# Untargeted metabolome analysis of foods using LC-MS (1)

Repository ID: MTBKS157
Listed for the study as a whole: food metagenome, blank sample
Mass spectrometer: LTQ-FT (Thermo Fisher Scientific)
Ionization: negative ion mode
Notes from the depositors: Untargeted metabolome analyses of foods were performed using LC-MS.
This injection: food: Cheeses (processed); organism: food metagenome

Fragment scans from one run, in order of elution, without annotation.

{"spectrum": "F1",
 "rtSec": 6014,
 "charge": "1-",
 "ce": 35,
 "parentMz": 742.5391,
 "mz_values": [279.341, 280.348, 281.268, 282.316, 478.472, 479.305],
 "intensity_values": [17, 13, 100, 48, 8, 7]}

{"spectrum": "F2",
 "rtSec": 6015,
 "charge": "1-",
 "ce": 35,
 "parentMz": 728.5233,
 "mz_values": [267.246, 269.251, 279.278, 281.275, 466.399],
 "intensity_values": [8, 34, 100, 15, 16]}

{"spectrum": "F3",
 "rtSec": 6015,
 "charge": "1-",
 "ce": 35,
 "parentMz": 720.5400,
 "mz_values": [659.610, 660.632],
 "intensity_values": [100, 6]}

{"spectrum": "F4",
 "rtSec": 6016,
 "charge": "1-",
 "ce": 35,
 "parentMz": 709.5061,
 "mz_values": [648.303, 659.677],
 "intensity_values": [4, 100]}

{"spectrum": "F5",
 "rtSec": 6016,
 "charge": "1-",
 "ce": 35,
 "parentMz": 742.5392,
 "mz_values": [281.314, 282.331, 283.294, 284.199, 478.367, 479.367, 480.340],
 "intensity_values": [100, 42, 8, 4, 9, 6, 6]}

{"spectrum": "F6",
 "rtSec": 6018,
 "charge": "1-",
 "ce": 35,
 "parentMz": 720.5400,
 "mz_values": [659.583, 660.650],
 "intensity_values": [100, 6]}

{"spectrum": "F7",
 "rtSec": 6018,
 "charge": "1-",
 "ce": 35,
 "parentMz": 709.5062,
 "mz_values": [659.654],
 "intensity_values": [100]}

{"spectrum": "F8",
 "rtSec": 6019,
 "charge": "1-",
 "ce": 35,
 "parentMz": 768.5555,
 "mz_values": [281.345, 305.343, 480.360, 700.611],
 "intensity_values": [10, 100, 16, 10]}

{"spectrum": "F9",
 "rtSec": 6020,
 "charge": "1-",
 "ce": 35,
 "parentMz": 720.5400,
 "mz_values": [659.597, 660.583],
 "intensity_values": [100, 6]}

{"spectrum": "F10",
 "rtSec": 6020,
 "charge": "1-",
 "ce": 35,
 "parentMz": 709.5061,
 "mz_values": [659.577],
 "intensity_values": [100]}

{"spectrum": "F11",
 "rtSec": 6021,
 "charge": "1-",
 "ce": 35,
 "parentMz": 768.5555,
 "mz_values": [281.274, 283.298, 305.339, 478.467, 480.432, 700.523],
 "intensity_values": [8, 29, 100, 6, 15, 9]}

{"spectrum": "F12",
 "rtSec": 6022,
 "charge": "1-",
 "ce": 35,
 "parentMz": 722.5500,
 "mz_values": [661.615, 662.613],
 "intensity_values": [100, 31]}

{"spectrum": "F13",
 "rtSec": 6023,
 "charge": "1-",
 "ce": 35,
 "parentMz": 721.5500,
 "mz_values": [660.529, 661.594],
 "intensity_values": [100, 72]}

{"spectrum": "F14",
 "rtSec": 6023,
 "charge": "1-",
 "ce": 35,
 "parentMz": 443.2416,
 "mz_values": [179.144, 259.021, 275.238, 277.311, 293.129, 312.950, 335.409, 337.167, 339.348, 353.417, 355.350, 363.439, 381.433, 382.431, 387.356, 388.392, 389.444, 399.405, 407.416, 415.366, 416.475, 424.506, 427.267],
 "intensity_values": [4, 5, 4, 5, 7, 8, 7, 6, 8, 32, 6, 67, 10, 4, 100, 5, 28, 16, 15, 10, 4, 33, 6]}

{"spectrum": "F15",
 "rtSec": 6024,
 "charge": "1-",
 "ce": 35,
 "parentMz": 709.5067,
 "mz_values": [659.604, 660.653],
 "intensity_values": [100, 40]}

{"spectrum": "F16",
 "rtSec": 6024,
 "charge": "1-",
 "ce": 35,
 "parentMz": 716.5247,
 "mz_values": [253.204, 254.253, 281.269, 282.343, 284.313, 452.318, 480.500],
 "intensity_values": [68, 8, 100, 14, 6, 14, 15]}

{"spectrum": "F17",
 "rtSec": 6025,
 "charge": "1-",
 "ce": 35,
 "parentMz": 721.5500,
 "mz_values": [659.807, 660.596, 661.616],
 "intensity_values": [13, 100, 92]}

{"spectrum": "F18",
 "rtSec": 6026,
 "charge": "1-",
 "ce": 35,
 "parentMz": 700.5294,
 "mz_values": [255.287, 279.310, 281.284, 418.412, 436.356],
 "intensity_values": [5, 6, 100, 4, 23]}

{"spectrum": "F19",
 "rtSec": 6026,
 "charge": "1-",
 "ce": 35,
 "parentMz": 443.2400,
 "mz_values": [131.063, 179.017, 241.261, 277.205, 301.122, 325.374, 331.218, 335.191, 337.337, 353.414, 363.363, 371.357, 375.286, 387.416, 388.395, 389.332, 390.415, 397.278, 401.294, 407.500, 424.255, 425.295, 427.488],
 "intensity_values": [5, 4, 7, 7, 5, 5, 5, 8, 9, 44, 73, 5, 8, 100, 21, 27, 7, 5, 4, 15, 11, 27, 8]}

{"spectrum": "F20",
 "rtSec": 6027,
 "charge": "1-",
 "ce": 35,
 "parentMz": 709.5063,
 "mz_values": [659.579, 660.589],
 "intensity_values": [100, 35]}

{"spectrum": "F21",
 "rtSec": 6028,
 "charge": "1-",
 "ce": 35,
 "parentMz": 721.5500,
 "mz_values": [660.548, 661.691],
 "intensity_values": [100, 85]}

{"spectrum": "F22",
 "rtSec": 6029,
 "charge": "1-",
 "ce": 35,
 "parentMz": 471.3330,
 "mz_values": [156.997, 409.432, 411.473, 427.350, 435.274, 452.852, 453.512, 455.363, 456.402],
 "intensity_values": [5, 5, 21, 9, 6, 27, 100, 10, 5]}

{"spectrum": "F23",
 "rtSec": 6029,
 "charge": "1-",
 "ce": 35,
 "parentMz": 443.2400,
 "mz_values": [170.906, 189.094, 259.276, 285.206, 335.358, 337.326, 353.389, 355.366, 363.266, 374.193, 380.372, 382.446, 383.444, 385.304, 387.446, 389.331, 390.383, 398.317, 399.081, 399.845, 407.259, 415.472, 424.476, 425.273, 426.253, 427.259],
 "intensity_values": [5, 6, 5, 5, 5, 15, 32, 21, 75, 4, 4, 12, 7, 4, 100, 14, 7, 5, 8, 9, 23, 8, 21, 18, 7, 6]}

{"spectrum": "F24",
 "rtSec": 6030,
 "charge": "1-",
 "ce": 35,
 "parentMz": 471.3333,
 "mz_values": [156.929, 411.418, 427.104, 452.682, 453.377, 456.150],
 "intensity_values": [11, 20, 9, 14, 100, 6]}

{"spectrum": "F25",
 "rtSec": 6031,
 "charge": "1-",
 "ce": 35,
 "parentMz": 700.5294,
 "mz_values": [255.288, 280.318, 281.291, 418.411, 436.442, 683.655, 685.736],
 "intensity_values": [6, 6, 100, 7, 29, 5, 5]}

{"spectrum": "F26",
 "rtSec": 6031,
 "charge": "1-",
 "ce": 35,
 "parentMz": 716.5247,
 "mz_values": [253.256, 255.268, 281.250, 282.296, 283.313, 452.389, 478.299, 480.398],
 "intensity_values": [78, 36, 100, 22, 37, 17, 6, 11]}

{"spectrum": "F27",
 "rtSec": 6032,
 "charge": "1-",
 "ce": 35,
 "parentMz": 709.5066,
 "mz_values": [659.611, 660.581],
 "intensity_values": [100, 43]}

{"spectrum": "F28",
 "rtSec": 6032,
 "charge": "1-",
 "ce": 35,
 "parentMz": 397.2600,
 "mz_values": [156.869, 257.096, 264.881, 306.939, 311.212, 329.331, 339.164, 343.403, 353.421, 354.292, 355.082, 363.176, 367.314, 368.669, 379.309, 380.212],
 "intensity_values": [5, 4, 6, 4, 9, 19, 25, 100, 48, 9, 4, 6, 11, 4, 67, 4]}

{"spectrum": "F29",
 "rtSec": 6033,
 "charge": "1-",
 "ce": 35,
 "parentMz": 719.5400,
 "mz_values": [659.585],
 "intensity_values": [100]}

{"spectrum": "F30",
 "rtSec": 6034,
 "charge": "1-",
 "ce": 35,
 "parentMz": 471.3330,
 "mz_values": [156.857, 349.380, 411.379, 427.256, 453.249, 455.408],
 "intensity_values": [11, 6, 16, 9, 100, 9]}

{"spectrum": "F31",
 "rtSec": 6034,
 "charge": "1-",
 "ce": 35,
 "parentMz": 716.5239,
 "mz_values": [253.229, 255.310, 281.333, 452.392, 480.483, 663.584],
 "intensity_values": [84, 50, 100, 10, 18, 10]}

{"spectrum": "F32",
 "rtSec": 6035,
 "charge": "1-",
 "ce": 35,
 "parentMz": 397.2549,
 "mz_values": [171.984, 195.157, 241.274, 265.257, 309.283, 311.088, 312.230, 325.363, 339.357, 341.359, 343.328, 351.339, 352.037, 353.190, 361.093, 378.360, 379.332, 380.210],
 "intensity_values": [5, 5, 4, 5, 11, 6, 8, 66, 31, 6, 100, 64, 7, 48, 27, 4, 65, 13]}

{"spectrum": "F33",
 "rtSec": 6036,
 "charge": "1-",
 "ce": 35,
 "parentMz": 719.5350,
 "mz_values": [659.593],
 "intensity_values": [100]}

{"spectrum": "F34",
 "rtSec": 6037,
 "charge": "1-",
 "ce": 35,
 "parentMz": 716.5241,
 "mz_values": [253.242, 255.320, 281.334, 452.283, 478.363, 480.352, 663.759, 699.744],
 "intensity_values": [83, 48, 100, 10, 8, 15, 10, 6]}

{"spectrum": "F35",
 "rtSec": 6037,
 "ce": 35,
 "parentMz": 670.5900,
 "mz_values": [326.348, 353.327, 354.001, 399.904, 415.407, 442.170, 469.849, 479.331, 501.469, 514.450, 525.279, 543.364, 587.663, 602.556, 606.446, 610.416, 616.249, 623.708, 624.776, 626.107, 630.998, 632.451, 633.801, 634.558, 635.452, 651.753, 652.610, 653.623],
 "intensity_values": [58, 11, 13, 24, 17, 19, 19, 21, 27, 13, 38, 21, 10, 13, 23, 18, 39, 100, 28, 18, 22, 16, 35, 43, 25, 16, 29, 18]}

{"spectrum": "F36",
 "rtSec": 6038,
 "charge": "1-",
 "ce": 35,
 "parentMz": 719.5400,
 "mz_values": [659.572],
 "intensity_values": [100]}

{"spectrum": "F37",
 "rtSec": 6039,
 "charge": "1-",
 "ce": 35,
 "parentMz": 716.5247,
 "mz_values": [253.292, 255.257, 452.309, 480.512, 663.713, 699.825],
 "intensity_values": [100, 58, 21, 26, 14, 7]}

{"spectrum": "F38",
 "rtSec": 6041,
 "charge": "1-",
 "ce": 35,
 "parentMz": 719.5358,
 "mz_values": [659.597, 660.585],
 "intensity_values": [100, 10]}

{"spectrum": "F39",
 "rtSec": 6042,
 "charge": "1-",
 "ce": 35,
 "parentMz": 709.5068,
 "mz_values": [659.604],
 "intensity_values": [100]}

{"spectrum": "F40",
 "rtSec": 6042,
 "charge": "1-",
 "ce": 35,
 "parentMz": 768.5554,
 "mz_values": [281.299, 305.279, 307.242, 478.413, 480.348, 700.549],
 "intensity_values": [9, 100, 26, 5, 19, 9]}

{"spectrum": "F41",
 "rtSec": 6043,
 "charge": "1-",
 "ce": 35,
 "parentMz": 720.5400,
 "mz_values": [659.611, 660.633],
 "intensity_values": [100, 12]}

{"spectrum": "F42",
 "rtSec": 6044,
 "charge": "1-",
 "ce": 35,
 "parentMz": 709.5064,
 "mz_values": [659.566],
 "intensity_values": [100]}

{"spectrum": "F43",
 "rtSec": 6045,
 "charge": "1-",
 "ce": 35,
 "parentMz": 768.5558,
 "mz_values": [281.327, 283.310, 305.268, 307.336, 480.465, 700.545],
 "intensity_values": [18, 38, 100, 23, 18, 11]}

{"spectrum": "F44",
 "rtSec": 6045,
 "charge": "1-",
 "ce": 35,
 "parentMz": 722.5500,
 "mz_values": [661.610, 662.655],
 "intensity_values": [100, 34]}

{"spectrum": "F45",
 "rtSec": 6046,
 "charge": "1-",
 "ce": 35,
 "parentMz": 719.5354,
 "mz_values": [659.560, 660.719],
 "intensity_values": [100, 8]}

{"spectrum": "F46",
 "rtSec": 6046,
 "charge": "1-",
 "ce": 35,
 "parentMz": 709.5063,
 "mz_values": [387.435, 659.562],
 "intensity_values": [5, 100]}

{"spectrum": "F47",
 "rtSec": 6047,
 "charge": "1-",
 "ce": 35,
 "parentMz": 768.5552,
 "mz_values": [281.322, 283.288, 305.269, 307.291, 480.375, 700.464],
 "intensity_values": [18, 39, 100, 24, 13, 15]}

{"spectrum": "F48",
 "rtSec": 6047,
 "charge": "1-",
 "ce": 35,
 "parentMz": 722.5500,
 "mz_values": [661.623, 662.589],
 "intensity_values": [100, 28]}

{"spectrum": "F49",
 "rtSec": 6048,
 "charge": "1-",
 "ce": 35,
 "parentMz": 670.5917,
 "mz_values": [203.899, 260.302, 266.187, 329.381, 375.402, 388.363, 408.393, 447.282, 471.397, 513.382, 527.940, 553.130, 556.409, 569.232, 573.144, 598.776, 602.299, 616.463, 623.861, 624.727, 626.406, 627.077, 627.926, 632.321, 633.015, 634.698, 652.448, 654.721],
 "intensity_values": [16, 9, 7, 14, 18, 14, 9, 13, 34, 23, 10, 16, 14, 24, 28, 41, 39, 8, 87, 100, 57, 33, 8, 24, 20, 94, 46, 26]}

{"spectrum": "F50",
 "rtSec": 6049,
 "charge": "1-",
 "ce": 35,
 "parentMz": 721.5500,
 "mz_values": [660.572, 661.641],
 "intensity_values": [100, 71]}

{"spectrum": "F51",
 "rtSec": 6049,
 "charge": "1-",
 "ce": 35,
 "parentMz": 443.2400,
 "mz_values": [179.165, 181.058, 201.118, 277.132, 313.375, 337.385, 339.305, 343.308, 353.269, 363.335, 371.173, 381.264, 387.373, 388.370, 389.378, 398.375, 399.404, 407.320, 424.467, 425.300],
 "intensity_values": [7, 4, 6, 11, 5, 10, 7, 5, 30, 36, 5, 5, 100, 11, 18, 5, 19, 17, 12, 37]}
